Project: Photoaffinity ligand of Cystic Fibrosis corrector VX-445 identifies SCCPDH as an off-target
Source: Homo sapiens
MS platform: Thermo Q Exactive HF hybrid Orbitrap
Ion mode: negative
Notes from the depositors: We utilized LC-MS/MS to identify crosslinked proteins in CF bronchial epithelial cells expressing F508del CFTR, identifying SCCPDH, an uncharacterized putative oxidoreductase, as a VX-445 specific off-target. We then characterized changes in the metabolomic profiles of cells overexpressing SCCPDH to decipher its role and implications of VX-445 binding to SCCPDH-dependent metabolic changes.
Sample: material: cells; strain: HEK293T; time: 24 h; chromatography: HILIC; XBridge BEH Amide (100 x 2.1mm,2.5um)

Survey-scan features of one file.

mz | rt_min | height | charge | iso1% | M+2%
307.075 | 8.30 | 1.7e5 | - | - | -
76.521 | 8.30 | 1.2e5 | - | - | -
666.073 | 8.30 | 4.6e4 | - | - | -
168.981 | 8.30 | 4.3e4 | - | - | -
249.019 | 8.30 | 2.7e4 | - | - | -
161.045 | 8.30 | 2.4e5 | - | - | -
404.054 | 8.30 | 8.6e4 | - | - | -
476.075 | 8.30 | 5.2e4 | - | - | -
317.007 | 8.30 | 3.7e4 | - | - | -
331.023 | 8.30 | 2.5e4 | - | - | -
224.998 | 8.30 | 2.4e4 | - | - | -
112.985 | 8.31 | 2.4e5 | - | - | -
100.933 | 8.31 | 1.5e5 | - | - | -
168.990 | 8.31 | 6.4e4 | - | - | -
267.010 | 8.31 | 5.0e4 | - | - | -
351.009 | 8.31 | 2.8e4 | - | - | -
278.994 | 8.31 | 2.3e4 | - | - | -
278.981 | 8.31 | 1.2e5 | 1 | 15 | -
216.854 | 8.31 | 2.9e4 | - | - | -
211.006 | 8.31 | 2.8e4 | - | - | -
344.033 | 8.31 | 2.4e4 | - | - | -
302.052 | 8.32 | 1.0e5 | - | - | -
181.060 | 8.32 | 4.7e4 | - | - | -
220.988 | 8.32 | 4.3e4 | - | - | -
101.934 | 8.32 | 2.8e4 | - | - | -
173.010 | 8.32 | 2.7e4 | - | - | -
302.991 | 8.32 | 2.5e4 | - | - | -
194.988 | 8.32 | 2.4e4 | - | - | -
166.974 | 8.32 | 4.3e4 | - | - | -
273.979 | 8.32 | 3.9e4 | - | - | -
185.006 | 8.32 | 3.9e4 | - | - | -
675.123 | 8.32 | 3.7e4 | - | - | -
159.077 | 8.32 | 2.9e4 | - | - | -
131.045 | 8.32 | 2.8e4 | - | - | -
117.019 | 8.32 | 2.8e4 | - | - | -
431.016 | 8.32 | 2.7e4 | - | - | -
240.051 | 8.32 | 2.5e4 | - | - | -
390.029 | 8.32 | 2.4e4 | - | - | -
96.970 | 8.33 | 2.1e5 | - | - | -
653.141 | 8.33 | 2.0e5 | - | - | -
87.009 | 8.33 | 1.0e5 | - | - | -
167.997 | 8.33 | 7.5e4 | - | - | -
700.158 | 8.33 | 4.9e4 | 1 | 45 | -
141.019 | 8.33 | 4.0e4 | - | - | -
299.016 | 8.33 | 2.8e4 | - | - | -
88.988 | 8.33 | 2.6e4 | - | - | -
180.989 | 8.33 | 2.4e4 | - | - | -
78.959 | 8.33 | 2.5e5 | - | - | -
117.928 | 8.33 | 9.2e4 | - | - | -
125.024 | 8.33 | 5.4e4 | - | - | -
94.995 | 8.33 | 5.2e4 | - | - | -
247.093 | 8.33 | 4.4e4 | - | - | -
334.998 | 8.33 | 3.6e4 | - | - | -
261.003 | 8.33 | 3.6e4 | - | - | -
573.262 | 8.33 | 3.2e4 | - | - | -
291.049 | 8.33 | 2.5e4 | - | - | -
129.038 | 8.33 | 2.4e4 | - | - | -
249.055 | 8.34 | 1.0e5 | - | - | -
351.070 | 8.34 | 8.6e4 | - | - | -
285.001 | 8.34 | 5.0e4 | - | - | -
361.997 | 8.34 | 3.5e4 | - | - | -
396.046 | 8.34 | 3.4e4 | - | - | -
110.984 | 8.34 | 3.1e4 | - | - | -
146.987 | 8.34 | 3.1e4 | - | - | -
173.926 | 8.34 | 2.6e4 | - | - | -
128.996 | 8.34 | 2.3e4 | - | - | -
96.969 | 8.34 | 2.7e5 | - | - | -
102.056 | 8.34 | 9.8e4 | - | - | -
175.072 | 8.34 | 8.8e4 | - | - | -
277.033 | 8.34 | 8.5e4 | - | - | -
367.106 | 8.34 | 8.1e4 | - | - | -
90.010 | 8.34 | 7.2e4 | - | - | -
235.003 | 8.34 | 5.1e4 | - | - | -
321.066 | 8.34 | 4.3e4 | - | - | -
277.973 | 8.34 | 4.1e4 | - | - | -
93.009 | 8.34 | 2.9e4 | - | - | -
418.183 | 8.34 | 1.7e5 | 1 | 18 | -
526.120 | 8.34 | 1.3e5 | 1 | 18 | -
114.055 | 8.34 | 8.3e4 | - | - | -
572.258 | 8.34 | 8.2e4 | - | - | -
153.000 | 8.34 | 7.7e4 | - | - | -
145.061 | 8.34 | 6.1e4 | - | - | -
359.996 | 8.34 | 5.0e4 | - | - | -
374.114 | 8.34 | 4.3e4 | - | - | -
654.144 | 8.34 | 4.3e4 | - | - | -
445.981 | 8.34 | 4.2e4 | - | - | -
341.004 | 8.34 | 3.2e4 | - | - | -
99.009 | 8.34 | 2.8e4 | - | - | -
115.003 | 8.35 | 8.6e4 | - | - | -
424.032 | 8.35 | 5.0e4 | - | - | -
347.053 | 8.35 | 4.2e4 | - | - | -
308.099 | 8.35 | 4.1e4 | - | - | -
114.933 | 8.35 | 4.0e4 | - | - | -
697.105 | 8.35 | 3.4e4 | - | - | -
188.981 | 8.35 | 3.3e4 | - | - | -
120.993 | 8.35 | 2.7e4 | - | - | -
193.035 | 8.35 | 4.9e4 | - | - | -
319.984 | 8.35 | 2.6e4 | - | - | -
482.031 | 8.35 | 2.6e4 | - | - | -
433.012 | 8.35 | 2.5e4 | - | - | -
536.096 | 8.35 | 2.4e4 | - | - | -
229.012 | 8.36 | 2.7e5 | 1 | 6 | -
414.044 | 8.36 | 1.0e5 | 1 | 13 | -
185.056 | 8.36 | 8.7e4 | - | - | -
225.056 | 8.36 | 3.8e4 | - | - | -
147.049 | 8.36 | 3.4e4 | - | - | -
201.135 | 8.36 | 3.1e4 | - | - | -
118.926 | 8.36 | 2.4e4 | - | - | -
229.083 | 8.36 | 1.0e5 | - | - | -
174.956 | 8.37 | 1.4e5 | - | - | -
293.082 | 8.37 | 1.0e5 | 1 | 15 | -
216.099 | 8.37 | 4.4e4 | - | - | -
132.030 | 8.37 | 2.0e5 | - | - | -
135.029 | 8.37 | 1.2e5 | - | - | -
242.052 | 8.37 | 8.5e4 | - | - | -
232.932 | 8.37 | 2.9e4 | - | - | -
195.051 | 8.37 | 2.8e4 | - | - | -
99.926 | 8.38 | 3.7e4 | - | - | -
444.033 | 8.38 | 3.1e4 | - | - | -
233.078 | 8.38 | 1.2e5 | 1 | 12 | -
409.067 | 8.38 | 2.4e4 | - | - | -
387.115 | 8.38 | 4.3e4 | - | - | -
134.864 | 8.38 | 3.0e4 | - | - | -
529.123 | 8.39 | 2.4e4 | - | - | -
132.867 | 8.40 | 5.0e4 | - | - | -
168.043 | 8.40 | 2.0e5 | - | - | -
146.938 | 8.40 | 3.7e4 | - | - | -
391.016 | 8.43 | 2.8e4 | - | - | -
100.933 | 8.43 | 1.6e5 | - | - | -
88.040 | 8.45 | 1.1e5 | - | - | -
229.012 | 8.45 | 6.1e4 | - | - | -
88.040 | 8.45 | 1.1e5 | - | - | -
506.095 | 8.45 | 2.4e4 | - | - | -
236.023 | 8.45 | 9.2e4 | 1 | 9 | 6
229.067 | 8.48 | 3.4e4 | 1 | 21 | -
189.051 | 8.48 | 7.7e4 | - | - | -
96.970 | 8.49 | 1.3e5 | - | - | -
174.956 | 8.51 | 1.3e5 | - | - | -
122.985 | 8.51 | 3.2e4 | - | - | -
211.006 | 8.52 | 2.3e4 | - | - | -
191.019 | 8.52 | 1.5e5 | - | - | -
378.013 | 8.53 | 4.1e4 | - | - | -
497.972 | 8.53 | 3.0e4 | - | - | -
421.006 | 8.54 | 7.4e4 | 1 | 10 | -
595.949 | 8.54 | 2.6e4 | - | - | -
178.884 | 8.55 | 7.3e4 | - | - | -
132.030 | 8.55 | 1.4e5 | - | - | -
791.905 | 8.55 | 2.7e4 | - | - | -
98.974 | 8.56 | 5.5e4 | - | - | -
693.927 | 8.56 | 3.2e4 | - | - | -
444.033 | 8.56 | 2.7e4 | - | - | -
475.990 | 8.56 | 1.0e5 | 1 | 6 | -
280.036 | 8.56 | 8.5e4 | - | - | -
573.967 | 8.57 | 9.5e4 | 1 | 7 | -
671.945 | 8.57 | 4.6e4 | - | - | -
158.925 | 8.58 | 2.0e5 | - | - | -
294.928 | 8.59 | 3.4e4 | - | - | -
98.974 | 8.59 | 7.2e4 | - | - | -
769.923 | 8.59 | 4.3e4 | - | - | -
542.797 | 8.59 | 2.8e4 | - | - | -
787.357 | 8.59 | 2.7e4 | - | - | -
142.974 | 8.59 | 2.4e4 | - | - | -
867.900 | 8.59 | 2.4e4 | - | - | -
444.820 | 8.59 | 4.0e4 | - | - | -
178.940 | 8.59 | 2.6e4 | - | - | -
158.925 | 8.60 | 2.4e5 | - | - | -
488.878 | 8.60 | 1.6e5 | - | - | -
106.040 | 8.60 | 7.6e4 | - | - | -
268.983 | 8.60 | 2.4e4 | - | - | -
586.855 | 8.60 | 6.4e4 | - | - | -
158.925 | 8.61 | 2.3e5 | - | - | -
128.035 | 8.61 | 1.7e5 | - | - | -
510.859 | 8.61 | 1.3e5 | - | - | -
608.837 | 8.61 | 7.6e4 | - | - | -
512.823 | 8.61 | 3.0e4 | - | - | -
80.963 | 8.62 | 3.8e4 | - | - | -
261.073 | 8.62 | 2.5e5 | - | - | -
178.884 | 8.62 | 1.4e5 | - | - | -
706.815 | 8.62 | 4.8e4 | - | - | -
197.895 | 8.62 | 4.7e4 | 1 | 16 | -
804.793 | 8.62 | 3.2e4 | - | - | -
216.854 | 8.62 | 2.4e4 | - | - | -
96.960 | 8.63 | 5.2e4 | - | - | -
259.023 | 8.63 | 5.1e4 | - | - | -
314.906 | 8.64 | 1.9e5 | - | - | -
229.012 | 8.64 | 3.9e4 | - | - | -
728.798 | 8.64 | 3.0e4 | - | - | -
357.000 | 8.64 | 2.9e4 | - | - | -
266.968 | 8.65 | 2.9e4 | - | - | -
112.985 | 8.66 | 1.7e5 | - | - | -
630.820 | 8.66 | 4.0e4 | - | - | -
347.040 | 8.67 | 1.1e5 | - | - | -
174.956 | 8.67 | 9.9e4 | - | - | -
168.043 | 8.67 | 1.2e5 | - | - | -
128.035 | 8.68 | 1.2e5 | - | - | -
445.018 | 8.68 | 4.8e4 | 1 | 14 | -
532.842 | 8.69 | 5.8e4 | - | - | -
198.918 | 8.70 | 3.3e4 | - | - | -
216.928 | 8.71 | 1.1e5 | - | - | -
174.956 | 8.72 | 1.0e5 | - | - | -
